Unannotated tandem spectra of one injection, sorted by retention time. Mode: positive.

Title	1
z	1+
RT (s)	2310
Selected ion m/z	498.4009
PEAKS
* 227.1759 , 2
* 240.1708 , 2
* 242.1392 , 3
* 244.2016 , 3
* 272.1971 , 5
* 330.1709 , 2
* 337.2123 , 21
* 338.2159 , 4
* 354.2390 , 17
* 355.2232 , 11
* 368.2538 , 5
* 371.2647 , 6
* 372.2484 , 7
* 372.3049 , 4
* 382.2341 , 17
* 418.4897 , 2
* 445.2825 , 3
* 454.2914 , 7
* 454.3466 , 9
* 455.3226 , 4
* 463.2917 , 11
* 464.2744 , 13
* 481.3020 , 100
* 481.3379 , 29
* 482.2863 , 23
* 482.3424 , 24

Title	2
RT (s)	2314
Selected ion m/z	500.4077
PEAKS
* 242.1398 , 4
* 273.2009 , 4
* 337.2124 , 17
* 338.2155 , 18
* 354.2397 , 11
* 355.2254 , 17
* 355.2408 , 19
* 356.2261 , 11
* 369.2007 , 5
* 369.2388 , 14
* 370.2336 , 5
* 372.2645 , 13
* 373.2518 , 6
* 383.2366 , 10
* 438.3160 , 5
* 446.2859 , 4
* 447.2692 , 4
* 454.3432 , 4
* 455.2484 , 6
* 455.2935 , 6
* 464.2951 , 9
* 464.3336 , 3
* 465.2787 , 23
* 468.3077 , 4
* 482.3058 , 100
* 482.3465 , 34
* 483.2916 , 26
* 483.3456 , 13

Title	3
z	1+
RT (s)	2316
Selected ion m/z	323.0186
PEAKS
* 251.0339 , 9
* 295.0237 , 11
* 304.0240 , 100
* 305.0275 , 16
* 323.0186 , 98

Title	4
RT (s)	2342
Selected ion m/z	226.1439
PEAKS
* 51.0583 , 3
* 53.0568 , 3
* 62.0929 , 4
* 85.0598 , 4
* 89.0384 , 4
* 92.8612 , 3
* 100.1120 , 17
* 101.1154 , 6
* 116.9511 , 3
* 120.0238 , 4
* 125.1319 , 3
* 125.9014 , 3
* 128.8244 , 4
* 144.0688 , 3
* 161.9625 , 3
* 190.9139 , 4
* 209.1649 , 100
* 210.1410 , 5
* 210.1681 , 15
* 218.2575 , 3
* 221.8523 , 4

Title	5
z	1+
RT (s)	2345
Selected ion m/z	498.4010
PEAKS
* 210.1490 , 2
* 245.1861 , 3
* 255.1705 , 14
* 337.2123 , 18
* 354.2754 , 4
* 355.2230 , 12
* 371.3020 , 2
* 453.3441 , 4
* 463.3284 , 4
* 471.3546 , 9
* 481.3387 , 100

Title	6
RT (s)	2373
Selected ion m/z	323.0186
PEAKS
* 175.0022 , 2
* 251.0339 , 5
* 295.0237 , 6
* 304.0240 , 100
* 305.0275 , 12
* 323.0186 , 77

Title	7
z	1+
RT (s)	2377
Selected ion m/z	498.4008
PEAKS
* 244.2016 , 2
* 255.1703 , 9
* 336.2281 , 2
* 337.2120 , 18
* 354.2386 , 9
* 354.2752 , 3
* 355.2227 , 13
* 372.2854 , 3
* 382.2337 , 4
* 463.3278 , 3
* 471.3539 , 8
* 481.3034 , 11
* 481.3384 , 100
* 482.2867 , 4
* 482.3214 , 14

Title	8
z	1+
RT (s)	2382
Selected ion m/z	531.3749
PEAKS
* 164.9891 , 6
* 182.9385 , 6
* 231.0283 , 5
* 252.8536 , 5
* 268.0115 , 5
* 287.2377 , 4
* 337.2094 , 8
* 340.2445 , 5
* 355.2249 , 6
* 360.9684 , 5
* 387.0120 , 5
* 439.0933 , 13
* 440.9491 , 5
* 487.3132 , 56
* 496.0684 , 100
* 500.4228 , 6
* 500.7900 , 5
* 504.3978 , 4
* 504.8421 , 4
* 510.7706 , 5
* 514.0770 , 22
* 514.2742 , 19
* 514.4184 , 8
* 523.8220 , 27

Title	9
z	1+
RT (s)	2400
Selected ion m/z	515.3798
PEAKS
* 210.1488 , 9
* 211.1525 , 6
* 272.1966 , 16
* 273.2004 , 20
* 274.2036 , 17
* 337.2118 , 30
* 338.2155 , 42
* 339.2180 , 60
* 354.2392 , 12
* 355.2249 , 11
* 355.2416 , 14
* 356.2304 , 22
* 356.2424 , 25
* 357.2282 , 25
* 382.2337 , 24
* 383.2369 , 52
* 384.2395 , 99
* 452.2991 , 7
* 453.3068 , 5
* 468.3041 , 5
* 469.3303 , 34
* 470.3125 , 100
* 471.3181 , 6
* 487.3385 , 21
* 496.3582 , 9
* 497.3227 , 64
* 497.3552 , 31
* 498.3141 , 10

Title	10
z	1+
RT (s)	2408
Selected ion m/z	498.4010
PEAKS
* 210.1500 , 3
* 227.1756 , 2
* 244.2030 , 3
* 255.1711 , 8
* 272.1981 , 3
* 336.2309 , 2
* 337.2132 , 25
* 354.2401 , 13
* 354.2778 , 2
* 355.2241 , 17
* 368.2056 , 2
* 371.2667 , 3
* 372.2513 , 4
* 382.2351 , 9
* 453.3438 , 4
* 454.2919 , 2
* 454.3486 , 4
* 463.2909 , 2
* 463.3289 , 4
* 471.3539 , 5
* 481.3040 , 26
* 481.3401 , 100
* 482.2868 , 8
* 482.3209 , 7
* 482.3458 , 8

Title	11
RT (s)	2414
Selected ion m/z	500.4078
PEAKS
* 241.1545 , 6
* 242.1386 , 7
* 244.2020 , 3
* 245.1863 , 4
* 255.1707 , 5
* 256.1735 , 5
* 336.2277 , 3
* 337.2120 , 22
* 338.2152 , 17
* 354.2380 , 12
* 355.2232 , 44
* 356.2262 , 11
* 358.2698 , 5
* 369.2012 , 6
* 369.2372 , 3
* 372.2492 , 19
* 372.3045 , 3
* 373.2530 , 3
* 383.2361 , 7
* 455.2490 , 3
* 455.2966 , 3
* 464.2742 , 10
* 464.3318 , 4
* 472.3572 , 5
* 482.2840 , 79
* 482.3416 , 100
* 483.2912 , 11
* 483.3455 , 5

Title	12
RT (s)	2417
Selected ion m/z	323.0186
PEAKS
* 251.0339 , 4
* 295.0237 , 6
* 304.0240 , 100
* 305.0274 , 13
* 323.0186 , 71

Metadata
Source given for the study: environmental samples
MS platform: LTQ Orbitrap Velos Pro
Time: day 0
Microcosm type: abiotic
Material: stream water
Treatment: DBNPA biocide
Health: hydraulic fracturing unimpacted
Setting: East Elk stream
Study: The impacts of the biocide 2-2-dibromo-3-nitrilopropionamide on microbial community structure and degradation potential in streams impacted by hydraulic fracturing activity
